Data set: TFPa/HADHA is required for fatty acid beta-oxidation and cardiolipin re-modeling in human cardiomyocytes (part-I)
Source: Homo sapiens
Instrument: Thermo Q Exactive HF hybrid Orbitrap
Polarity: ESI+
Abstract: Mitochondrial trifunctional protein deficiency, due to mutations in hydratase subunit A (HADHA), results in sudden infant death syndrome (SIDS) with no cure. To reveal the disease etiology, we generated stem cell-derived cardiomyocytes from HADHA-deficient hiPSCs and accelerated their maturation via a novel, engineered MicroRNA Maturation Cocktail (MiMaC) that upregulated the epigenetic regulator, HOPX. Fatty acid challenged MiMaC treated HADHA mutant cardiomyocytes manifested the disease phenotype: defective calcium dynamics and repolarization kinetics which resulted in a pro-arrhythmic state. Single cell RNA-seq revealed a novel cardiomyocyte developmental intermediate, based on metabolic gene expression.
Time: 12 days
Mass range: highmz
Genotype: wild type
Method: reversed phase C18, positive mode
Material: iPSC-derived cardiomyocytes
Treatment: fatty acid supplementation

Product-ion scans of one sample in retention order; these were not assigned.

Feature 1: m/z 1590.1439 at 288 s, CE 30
mz:184.074 ab:100 / mz:304.195 ab:12 / mz:86.096 ab:11 / mz:808.584 ab:5 / mz:782.568 ab:5 / mz:712.815 ab:4 / mz:125.000 ab:4 / mz:732.549 ab:4 / mz:304.239 ab:4 / mz:858.610 ab:4
mz:75.949 ab:3 / mz:817.434 ab:3 / mz:285.245 ab:3 / mz:229.085 ab:2 / mz:315.301 ab:2 / mz:348.764 ab:2 / mz:101.574 ab:2

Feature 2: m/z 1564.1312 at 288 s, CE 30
mz:184.073 ab:100 / mz:86.096 ab:11 / mz:782.570 ab:8 / mz:783.573 ab:8 / mz:185.077 ab:6 / mz:125.000 ab:6 / mz:304.211 ab:2 / mz:104.107 ab:2 / mz:71.073 ab:1 / mz:198.089 ab:1

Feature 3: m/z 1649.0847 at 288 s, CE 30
mz:577.519 ab:100 / mz:578.523 ab:94 / mz:304.222 ab:40 / mz:710.813 ab:16 / mz:109.102 ab:12 / mz:1564.444 ab:11 / mz:122.135 ab:11 / mz:760.486 ab:11 / mz:174.856 ab:10 / mz:469.603 ab:10
mz:79.254 ab:9 / mz:182.441 ab:8

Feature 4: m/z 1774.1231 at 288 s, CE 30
mz:627.534 ab:100 / mz:628.538 ab:71 / mz:341.305 ab:56 / mz:95.086 ab:28 / mz:91.054 ab:22 / mz:81.070 ab:22 / mz:342.308 ab:17 / mz:119.086 ab:15 / mz:71.086 ab:15 / mz:105.070 ab:14
mz:85.101 ab:14 / mz:79.054 ab:13 / mz:109.101 ab:11 / mz:133.101 ab:11 / mz:93.070 ab:10 / mz:83.086 ab:9 / mz:203.179 ab:9 / mz:97.101 ab:8 / mz:107.086 ab:5 / mz:123.117 ab:5
mz:117.070 ab:5 / mz:131.085 ab:5

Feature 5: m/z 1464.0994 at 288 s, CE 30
mz:184.073 ab:100 / mz:732.554 ab:17 / mz:86.096 ab:10 / mz:1464.101 ab:7 / mz:125.000 ab:5 / mz:198.089 ab:2 / mz:104.107 ab:2 / mz:304.212 ab:1

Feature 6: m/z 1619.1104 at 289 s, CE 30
mz:184.073 ab:100 / mz:732.555 ab:18 / mz:86.096 ab:8 / mz:304.212 ab:5 / mz:125.000 ab:4 / mz:713.886 ab:1

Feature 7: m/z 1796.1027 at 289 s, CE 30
mz:283.019 ab:100 / mz:910.552 ab:42 / mz:909.547 ab:40 / mz:649.514 ab:15 / mz:650.517 ab:11 / mz:284.022 ab:8 / mz:304.225 ab:6 / mz:627.532 ab:5 / mz:341.307 ab:5 / mz:265.009 ab:3
mz:203.052 ab:3 / mz:283.046 ab:2 / mz:910.367 ab:2 / mz:713.786 ab:2 / mz:91.055 ab:2 / mz:95.086 ab:2 / mz:71.086 ab:1 / mz:119.086 ab:1 / mz:105.069 ab:1 / mz:81.070 ab:1
mz:97.102 ab:1 / mz:79.395 ab:1

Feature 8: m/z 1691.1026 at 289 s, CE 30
mz:804.551 ab:100 / mz:621.485 ab:52 / mz:745.479 ab:26 / mz:146.982 ab:20 / mz:86.096 ab:15 / mz:304.204 ab:8 / mz:313.275 ab:6 / mz:89.391 ab:2 / mz:599.506 ab:2 / mz:184.073 ab:2
mz:712.210 ab:2 / mz:207.735 ab:2 / mz:238.373 ab:2 / mz:71.073 ab:2 / mz:70.451 ab:2 / mz:88.740 ab:2 / mz:111.252 ab:2

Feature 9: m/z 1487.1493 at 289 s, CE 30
mz:184.073 ab:100 / mz:782.571 ab:10 / mz:86.097 ab:9 / mz:705.590 ab:7 / mz:125.000 ab:5 / mz:1487.156 ab:4 / mz:104.107 ab:2 / mz:304.193 ab:1

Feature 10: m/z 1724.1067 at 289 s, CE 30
mz:653.550 ab:100 / mz:304.198 ab:63 / mz:577.517 ab:26 / mz:627.533 ab:23 / mz:578.519 ab:23 / mz:652.533 ab:17 / mz:121.487 ab:16 / mz:628.538 ab:16 / mz:712.630 ab:15 / mz:109.101 ab:15
mz:91.054 ab:15 / mz:341.302 ab:14 / mz:637.567 ab:13 / mz:130.210 ab:13 / mz:124.227 ab:13 / mz:77.378 ab:13

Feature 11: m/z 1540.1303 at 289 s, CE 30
mz:184.073 ab:100 / mz:86.096 ab:13 / mz:304.220 ab:8 / mz:125.000 ab:7 / mz:185.077 ab:7 / mz:783.567 ab:3 / mz:758.571 ab:3 / mz:713.645 ab:3 / mz:782.559 ab:2 / mz:967.677 ab:2
mz:77.633 ab:1 / mz:381.518 ab:1 / mz:1071.401 ab:1 / mz:170.972 ab:1 / mz:203.795 ab:1

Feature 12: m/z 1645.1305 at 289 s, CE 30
mz:184.074 ab:100 / mz:304.228 ab:15 / mz:304.187 ab:8 / mz:712.706 ab:6 / mz:86.096 ab:6 / mz:783.575 ab:5 / mz:661.473 ab:5 / mz:430.325 ab:4 / mz:416.306 ab:4 / mz:207.809 ab:4

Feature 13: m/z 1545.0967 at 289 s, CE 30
mz:184.073 ab:100 / mz:783.568 ab:13 / mz:782.563 ab:11 / mz:304.204 ab:10 / mz:86.096 ab:9 / mz:185.077 ab:4 / mz:1197.120 ab:3 / mz:1146.013 ab:3 / mz:136.948 ab:2

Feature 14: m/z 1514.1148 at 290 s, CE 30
mz:184.073 ab:100 / mz:732.554 ab:15 / mz:782.570 ab:15 / mz:86.096 ab:10 / mz:1514.116 ab:8 / mz:125.000 ab:6 / mz:198.089 ab:2 / mz:104.107 ab:1

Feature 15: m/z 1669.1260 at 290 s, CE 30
mz:184.073 ab:100 / mz:782.569 ab:9 / mz:783.573 ab:9 / mz:86.096 ab:8 / mz:185.077 ab:6 / mz:125.000 ab:4

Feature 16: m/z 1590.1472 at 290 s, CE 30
mz:184.073 ab:100 / mz:86.097 ab:13 / mz:808.585 ab:13 / mz:782.568 ab:12 / mz:125.000 ab:6 / mz:1590.147 ab:6 / mz:304.218 ab:2 / mz:104.107 ab:2 / mz:198.089 ab:1 / mz:71.073 ab:1
mz:98.984 ab:1

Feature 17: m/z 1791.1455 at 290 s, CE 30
mz:627.535 ab:100 / mz:341.305 ab:29 / mz:91.054 ab:6 / mz:95.086 ab:6 / mz:81.070 ab:6 / mz:71.086 ab:4 / mz:133.101 ab:4 / mz:304.224 ab:3 / mz:119.086 ab:3 / mz:85.101 ab:2
mz:203.178 ab:2 / mz:627.655 ab:2 / mz:79.054 ab:2 / mz:93.070 ab:2 / mz:395.318 ab:2 / mz:109.101 ab:2 / mz:83.086 ab:2 / mz:123.117 ab:1 / mz:117.070 ab:1 / mz:131.086 ab:1
mz:627.710 ab:1 / mz:269.226 ab:1

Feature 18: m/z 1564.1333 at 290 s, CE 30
mz:184.073 ab:100 / mz:782.569 ab:21 / mz:86.096 ab:10 / mz:125.000 ab:6 / mz:1564.130 ab:5 / mz:198.089 ab:1 / mz:104.107 ab:1

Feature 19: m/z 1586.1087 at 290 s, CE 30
mz:804.551 ab:100 / mz:805.555 ab:91 / mz:621.485 ab:57 / mz:146.982 ab:56 / mz:622.489 ab:51 / mz:86.097 ab:41 / mz:745.474 ab:27 / mz:746.481 ab:23 / mz:304.227 ab:8 / mz:313.274 ab:8
mz:198.089 ab:7 / mz:600.503 ab:4 / mz:599.503 ab:4 / mz:119.085 ab:3 / mz:71.073 ab:3 / mz:712.331 ab:3 / mz:81.070 ab:3 / mz:184.075 ab:3 / mz:797.574 ab:3 / mz:1442.997 ab:3
mz:89.502 ab:2 / mz:265.180 ab:2

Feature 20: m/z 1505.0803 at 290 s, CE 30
mz:184.073 ab:100 / mz:782.565 ab:18 / mz:783.572 ab:13 / mz:304.229 ab:8 / mz:86.096 ab:7 / mz:713.640 ab:4 / mz:185.077 ab:3 / mz:801.463 ab:2 / mz:708.711 ab:2 / mz:452.297 ab:2
mz:679.647 ab:2 / mz:331.005 ab:2 / mz:119.451 ab:2 / mz:138.785 ab:2

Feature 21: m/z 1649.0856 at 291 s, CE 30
mz:577.518 ab:100 / mz:304.193 ab:11 / mz:304.234 ab:7 / mz:418.206 ab:4 / mz:1140.329 ab:4 / mz:745.998 ab:4 / mz:708.124 ab:4 / mz:807.367 ab:4 / mz:95.085 ab:3 / mz:85.101 ab:3

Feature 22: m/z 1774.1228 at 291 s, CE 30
mz:627.535 ab:100 / mz:628.538 ab:79 / mz:341.305 ab:57 / mz:95.086 ab:21 / mz:81.070 ab:19 / mz:342.308 ab:16 / mz:91.054 ab:16 / mz:85.101 ab:10 / mz:119.086 ab:10 / mz:105.070 ab:9
mz:203.180 ab:9 / mz:71.086 ab:8 / mz:109.101 ab:8 / mz:133.101 ab:8 / mz:79.054 ab:8 / mz:93.070 ab:7 / mz:304.213 ab:7 / mz:83.086 ab:7 / mz:97.101 ab:6 / mz:395.315 ab:5
mz:107.085 ab:3 / mz:117.070 ab:3

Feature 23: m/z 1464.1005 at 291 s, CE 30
mz:184.073 ab:100 / mz:732.554 ab:21 / mz:86.096 ab:10 / mz:1464.098 ab:7 / mz:125.000 ab:5 / mz:104.107 ab:1 / mz:304.214 ab:1 / mz:198.089 ab:1

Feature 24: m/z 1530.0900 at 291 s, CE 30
mz:184.073 ab:100 / mz:782.571 ab:17 / mz:86.097 ab:9 / mz:125.000 ab:6 / mz:304.209 ab:4

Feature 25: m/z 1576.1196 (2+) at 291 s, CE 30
mz:184.074 ab:100 / mz:86.096 ab:33 / mz:526.329 ab:22 / mz:198.089 ab:15 / mz:1576.109 ab:15 / mz:621.486 ab:12 / mz:804.544 ab:12 / mz:478.328 ab:12 / mz:304.221 ab:9 / mz:125.000 ab:9
mz:527.333 ab:6 / mz:782.568 ab:5 / mz:710.811 ab:4 / mz:745.459 ab:4 / mz:146.982 ab:4 / mz:185.078 ab:3 / mz:1184.829 ab:3 / mz:104.107 ab:3 / mz:157.742 ab:3 / mz:1185.333 ab:3
mz:1980.035 ab:3 / mz:805.553 ab:3

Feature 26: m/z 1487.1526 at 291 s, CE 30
mz:184.073 ab:100 / mz:86.096 ab:10 / mz:782.569 ab:9 / mz:705.590 ab:5 / mz:125.000 ab:5 / mz:1487.151 ab:4 / mz:104.107 ab:2 / mz:965.628 ab:1

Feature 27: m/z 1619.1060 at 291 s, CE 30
mz:184.073 ab:100 / mz:732.548 ab:15 / mz:86.097 ab:8 / mz:304.195 ab:6 / mz:185.077 ab:5 / mz:125.000 ab:4 / mz:304.237 ab:2 / mz:186.077 ab:2 / mz:1390.622 ab:1 / mz:1580.482 ab:1
mz:263.378 ab:1 / mz:94.638 ab:1 / mz:158.781 ab:1 / mz:353.221 ab:1 / mz:504.189 ab:1 / mz:261.347 ab:1 / mz:103.307 ab:1

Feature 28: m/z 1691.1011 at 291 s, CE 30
mz:804.551 ab:100 / mz:621.485 ab:85 / mz:745.478 ab:45 / mz:146.982 ab:40 / mz:86.097 ab:24 / mz:304.210 ab:16 / mz:713.738 ab:4 / mz:184.075 ab:4 / mz:804.381 ab:3 / mz:599.508 ab:3
mz:313.277 ab:3 / mz:71.073 ab:3 / mz:95.085 ab:3 / mz:313.910 ab:3 / mz:1564.071 ab:3 / mz:987.231 ab:3 / mz:899.600 ab:3 / mz:138.027 ab:2 / mz:852.140 ab:2 / mz:274.049 ab:2
mz:123.650 ab:2 / mz:71.001 ab:2

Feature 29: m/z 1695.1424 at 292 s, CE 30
mz:184.073 ab:100 / mz:86.097 ab:10 / mz:782.569 ab:8 / mz:808.582 ab:6 / mz:783.567 ab:6 / mz:185.076 ab:6 / mz:125.000 ab:4 / mz:809.587 ab:4 / mz:304.228 ab:2 / mz:710.837 ab:1
mz:275.050 ab:1 / mz:772.270 ab:1 / mz:699.722 ab:1 / mz:1017.689 ab:1 / mz:114.254 ab:1 / mz:175.152 ab:1 / mz:331.069 ab:1 / mz:344.677 ab:1

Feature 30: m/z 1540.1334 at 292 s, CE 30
mz:184.073 ab:100 / mz:86.096 ab:11 / mz:185.077 ab:6 / mz:125.000 ab:6 / mz:758.569 ab:4 / mz:783.572 ab:4 / mz:782.569 ab:4 / mz:759.572 ab:4 / mz:732.554 ab:2 / mz:809.591 ab:2
mz:104.107 ab:1 / mz:198.089 ab:1 / mz:808.586 ab:1 / mz:733.558 ab:1 / mz:71.073 ab:1
